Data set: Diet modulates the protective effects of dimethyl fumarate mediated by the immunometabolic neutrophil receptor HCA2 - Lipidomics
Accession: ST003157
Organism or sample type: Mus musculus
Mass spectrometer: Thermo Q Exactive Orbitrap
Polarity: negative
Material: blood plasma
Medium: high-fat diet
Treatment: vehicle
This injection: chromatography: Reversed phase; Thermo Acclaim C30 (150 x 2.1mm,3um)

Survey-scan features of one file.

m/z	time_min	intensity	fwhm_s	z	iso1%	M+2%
1059.472	6.91	2.5e5	13	1	51	-
816.541	6.91	2.3e5	17	-	-	-
1127.459	6.91	1.8e5	13	1	49	-
883.527	6.91	1.4e5	11	1	46	-
1195.447	6.91	1.3e5	13	1	52	-
843.519	6.91	1.2e5	13	1	58	-
1263.434	6.91	8.2e4	13	1	71	-
686.522	6.91	7.9e4	9	-	-	-
1399.410	6.91	7.7e4	9	1	45	-
1331.420	6.91	6.9e4	11	-	-	-
937.515	6.91	6.8e4	9	-	-	-
1005.501	6.91	6.7e4	9	1	34	-
913.469	6.91	6.4e4	11	-	-	-
845.481	6.91	6.2e4	9	-	-	-
1141.474	6.91	5.5e4	11	-	-	-
1532.833	6.91	5.3e4	9	1	92	-
1049.443	6.91	4.8e4	9	-	-	-
777.494	6.91	4.8e4	11	-	-	-
1144.446	6.91	4.4e4	7	-	-	-
1117.429	6.91	4.3e4	9	1	88	-
787.523	6.94	6.2e5	11	1	65	22
446.376	6.94	3.6e5	9	1	36	-
1516.838	6.94	2.5e5	12	1	80	42
1472.826	6.94	1.4e5	16	1	92	-
604.462	6.94	1.3e5	11	1	40	-
890.517	6.94	1.1e5	15	1	49	-
1094.480	6.94	5.5e4	13	-	-	-
981.455	6.94	5.3e4	11	-	-	-
1008.475	6.94	4.9e4	11	-	-	-
732.528	6.94	4.1e4	11	-	-	-
1277.447	6.94	4.0e4	8	-	-	-
1289.758	6.97	1.3e5	9	1	64	-
958.505	6.97	7.5e4	13	1	76	-
756.518	6.97	4.7e4	31	-	-	-
900.529	6.97	4.3e4	20	-	-	-
822.530	7.00	7.3e5	18	1	47	-
806.497	7.00	2.5e5	14	1	49	-
832.540	7.00	1.5e5	8	-	-	-
762.508	7.00	9.1e4	15	1	46	-
1026.493	7.00	5.6e4	18	-	-	-
1506.753	7.03	7.3e5	12	1	72	34
1191.769	7.03	6.5e5	10	1	64	32
969.610	7.03	4.5e5	10	1	74	28
652.456	7.03	2.3e5	14	-	-	-
1227.747	7.03	2.0e5	10	1	75	54
1254.767	7.03	2.0e5	10	1	74	43
1061.479	7.03	1.5e5	10	1	36	-
1129.466	7.03	1.1e5	7	-	-	-
718.547	7.03	7.8e4	7	-	-	-
1197.453	7.03	5.5e4	13	-	-	-
1355.674	7.03	4.9e4	17	-	-	-
1189.755	7.07	4.3e5	14	1	69	-
1574.741	7.07	3.6e5	8	1	70	31
1034.535	7.07	2.9e5	11	1	73	-
925.506	7.07	2.5e5	11	1	63	28
1102.523	7.07	2.3e5	11	1	46	-
722.498	7.07	1.8e5	14	1	43	-
993.494	7.07	1.5e5	10	1	49	-
1170.511	7.07	1.4e5	11	1	54	-
592.434	7.07	1.2e5	14	1	30	-
505.425	7.07	1.1e5	11	-	-	-
1238.498	7.07	1.0e5	11	1	49	-
885.521	7.07	1.0e5	12	-	-	-
1485.952	7.07	9.7e4	8	-	-	-
1237.775	7.07	9.5e4	10	1	88	-
1643.730	7.07	8.4e4	11	-	-	-
1405.274	7.07	7.8e4	10	-	-	-
961.605	7.07	7.1e4	10	-	-	-
1188.481	7.07	6.8e4	23	1	59	-
662.476	7.07	6.3e4	12	-	-	-
1256.470	7.07	4.6e4	23	-	-	-
1207.764	7.07	4.2e4	27	-	-	-
749.545	7.09	7.3e5	9	1	37	13
966.548	7.09	4.5e5	11	1	55	17
618.477	7.09	3.2e5	11	1	43	-
689.523	7.09	2.1e5	14	1	50	-
842.555	7.09	1.7e5	19	1	63	-
1354.781	7.09	1.6e5	9	-	-	-
817.541	7.09	1.4e5	22	-	-	-
838.541	7.09	1.3e5	14	-	-	-
1120.494	7.09	8.9e4	19	1	83	-
872.545	7.09	6.4e4	16	1	79	-
1305.695	7.09	5.6e4	8	-	-	-
953.506	7.09	5.5e4	9	-	-	-
1425.425	7.09	5.0e4	15	-	-	-
1021.493	7.09	4.5e4	20	-	-	-
993.539	7.09	4.4e4	14	-	-	-
1307.489	7.09	3.9e4	11	-	-	-
1017.500	7.14	6.9e5	16	1	45	13
1085.487	7.14	5.1e5	14	1	41	16
1153.474	7.14	2.9e5	14	1	58	-
916.533	7.14	2.4e5	21	1	69	-
1221.461	7.14	2.2e5	16	1	44	-
883.532	7.14	2.0e5	14	-	-	-
984.520	7.14	2.0e5	18	1	60	30
918.546	7.14	1.8e5	11	-	-	-
1446.102	7.14	1.6e5	8	1	72	-
1582.076	7.14	1.5e5	11	1	92	-
1514.090	7.14	1.5e5	10	1	116	40
789.576	7.14	1.4e5	10	-	-	-
1052.507	7.14	1.4e5	21	1	50	-
871.496	7.14	1.3e5	11	1	55	-
735.521	7.14	1.3e5	11	1	53	-
1099.502	7.14	1.2e5	11	-	-	-
1650.061	7.14	1.2e5	10	1	123	-
1075.456	7.14	1.2e5	10	-	-	-
819.518	7.14	1.1e5	17	1	67	-
963.528	7.14	1.1e5	11	-	-	-
1031.516	7.14	1.0e5	11	-	-	-
762.539	7.14	1.0e5	16	-	-	-
1007.471	7.14	9.8e4	12	-	-	-
759.567	7.14	9.6e4	11	1	52	-
843.502	7.14	9.4e4	11	-	-	-
895.541	7.14	9.1e4	11	1	45	-
1719.048	7.14	8.8e4	10	-	-	-
966.501	7.14	8.0e4	11	-	-	-
830.527	7.14	6.2e4	14	-	-	-
1011.481	7.14	6.0e4	11	-	-	-
1034.486	7.14	5.8e4	12	-	-	-
1062.533	7.14	4.6e4	12	-	-	-
845.572	7.14	4.6e4	18	-	-	-
459.327	7.14	4.4e4	21	-	-	-
686.479	7.14	4.3e4	14	-	-	-
1303.464	7.14	4.0e4	14	-	-	-
1167.701	7.18	4.2e5	11	1	69	29
748.514	7.18	3.1e5	18	1	37	14
844.513	7.18	3.0e5	14	1	52	-
939.484	7.18	1.1e5	14	1	46	53
688.492	7.18	1.0e5	14	1	38	-
803.509	7.18	9.0e4	14	1	61	-
925.552	7.18	6.6e4	10	-	-	-
1167.490	7.18	6.3e4	14	-	-	-
763.560	7.18	5.6e4	23	-	-	-
559.465	7.18	5.6e4	25	-	-	-
607.421	7.18	4.7e4	9	-	-	-
1358.437	7.18	4.4e4	15	-	-	-
1474.827	7.23	3.2e5	11	1	73	42
794.499	7.23	2.3e5	14	1	39	-
1289.449	7.23	1.2e5	17	1	67	-
1543.814	7.23	6.5e4	11	-	-	-
715.415	7.23	4.9e4	9	-	-	-
1703.045	7.23	4.5e4	9	-	-	-
1143.446	7.23	4.3e4	15	-	-	-
738.508	7.26	6.1e5	15	1	40	-
866.517	7.26	4.5e5	15	1	60	16
934.505	7.26	3.5e5	13	1	57	-
1151.706	7.26	2.9e5	11	1	61	19
1002.492	7.26	2.9e5	11	1	42	-
1127.707	7.26	2.6e5	11	1	62	24
1081.700	7.26	2.5e5	13	1	71	-
1070.481	7.26	2.1e5	16	1	60	-
1138.467	7.26	1.4e5	15	1	61	-
1206.457	7.26	1.2e5	13	-	-	-
782.496	7.26	9.2e4	16	-	-	-
1195.695	7.26	7.6e4	9	-	-	-
1274.442	7.26	5.6e4	17	1	72	-
1342.431	7.26	5.5e4	11	-	-	-
1636.057	7.26	5.1e4	9	-	-	-
670.526	7.29	1.3e5	10	1	44	-
716.535	7.29	1.0e5	8	-	-	-
1287.743	7.29	1.0e5	13	1	60	41
810.507	7.32	1.9e5	11	1	48	-
1396.794	7.32	1.2e5	16	1	82	34
856.515	7.32	1.1e5	11	-	-	-
819.503	7.32	1.1e5	11	-	-	-
847.654	7.32	4.1e4	10	-	-	-
831.503	7.36	1.5e5	11	-	-	-
760.492	7.36	1.3e5	16	1	38	-
1418.459	7.36	7.3e4	14	1	91	-
886.543	7.36	7.0e4	14	-	-	-
1146.509	7.39	6.6e5	12	1	52	20
818.556	7.39	4.8e5	16	1	51	19
1214.497	7.39	3.9e5	12	1	62	24
1164.481	7.39	3.3e5	17	1	45	-
1722.093	7.39	3.2e5	12	1	107	-
1704.121	7.39	2.5e5	10	1	86	-
1773.114	7.39	2.4e5	9	1	70	-
1282.483	7.39	2.2e5	17	1	73	-
888.577	7.39	2.0e5	15	1	70	-
864.532	7.39	1.8e5	15	1	69	-
1068.493	7.39	1.7e5	9	-	-	-
1232.467	7.39	1.6e5	17	1	66	-
1350.471	7.39	1.5e5	11	1	62	-
874.472	7.39	1.4e5	10	-	-	-
720.443	7.39	1.3e5	12	1	35	-
1000.507	7.39	1.3e5	12	1	84	-
1300.457	7.39	1.1e5	17	1	55	-
956.564	7.39	1.0e5	12	1	58	-
2012.005	7.39	1.0e5	13	1	72	-
778.512	7.39	1.0e5	9	-	-	-
1092.537	7.39	9.8e4	12	-	-	-
1136.481	7.39	9.6e4	14	1	77	-
2062.024	7.39	9.3e4	13	1	82	-
1095.509	7.39	9.2e4	12	-	-	-
1024.551	7.39	8.5e4	12	1	88	-
1163.497	7.39	7.9e4	11	-	-	-
1027.525	7.39	7.9e4	9	-	-	-
1228.513	7.39	7.9e4	12	-	-	-
1042.523	7.39	7.9e4	15	1	74	-
974.534	7.39	7.6e4	15	-	-	-
